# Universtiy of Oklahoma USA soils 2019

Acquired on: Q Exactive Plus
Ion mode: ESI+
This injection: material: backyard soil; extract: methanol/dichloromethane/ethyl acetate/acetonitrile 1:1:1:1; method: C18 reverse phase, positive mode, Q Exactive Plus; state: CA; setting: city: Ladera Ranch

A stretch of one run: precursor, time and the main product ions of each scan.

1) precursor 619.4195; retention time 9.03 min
m/z 177.0545(1000); 145.0282(489); 117.0336(205); 186.0550(78); 89.0389(72); 149.0595(70).

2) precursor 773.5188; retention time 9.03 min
m/z 177.0545(1000); 145.0283(371); 117.0336(142); 89.0389(65); 186.0549(52); 149.0598(45); 81.0703(36); 69.0704(36); 95.0858(35); 55.0549(28).

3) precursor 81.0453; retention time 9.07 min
m/z 54.0346(1000); 81.0452(870); 79.0547(165); 72.0718(24); 69.9084(23).

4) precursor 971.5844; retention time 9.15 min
m/z 897.5101(1000); 971.5832(753); 938.5848(550); 219.1741(544); 369.2029(212); 869.5160(196); 858.4504(170); 301.1770(158); 896.5040(130); 203.1430(128).

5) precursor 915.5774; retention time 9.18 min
m/z 259.1687(1000); 915.5786(754); 203.1064(269); 188.0829(128); 177.0547(85); 145.0282(56); 411.2717(33).

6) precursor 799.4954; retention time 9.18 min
m/z 799.4948(1000); 177.0546(928); 145.0280(328); 117.0335(168); 81.0704(70); 149.0594(44); 95.0859(38); 186.0558(37); 490.3715(34); 69.0704(33).

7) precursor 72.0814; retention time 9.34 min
m/z 72.0813(1000); 55.0549(421); 57.0580(104); 69.6923(76); 55.0185(20); 69.6965(15); 56.0500(9); 54.0346(9).

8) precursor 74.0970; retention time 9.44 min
m/z 74.0969(1000); 56.0502(261); 57.0342(24); 57.0706(21); 70.9558(12).

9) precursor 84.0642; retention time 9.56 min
m/z 57.0535(1000); 56.0502(542); 84.0642(527).

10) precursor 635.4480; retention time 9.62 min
m/z 635.4451(1000); 177.0545(448); 145.0284(192); 117.0332(63); 186.0549(49); 523.3201(33); 59.0497(31); 89.0386(21); 411.1948(19); 149.0588(16).

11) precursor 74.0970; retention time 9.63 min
m/z 74.0969(1000); 56.0502(326); 57.0706(22); 57.0341(21).

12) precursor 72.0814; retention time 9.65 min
m/z 72.0813(1000); 55.0549(299); 57.0580(119); 55.0185(36); 69.8957(33); 56.0501(17); 53.0393(14); 54.0344(9).
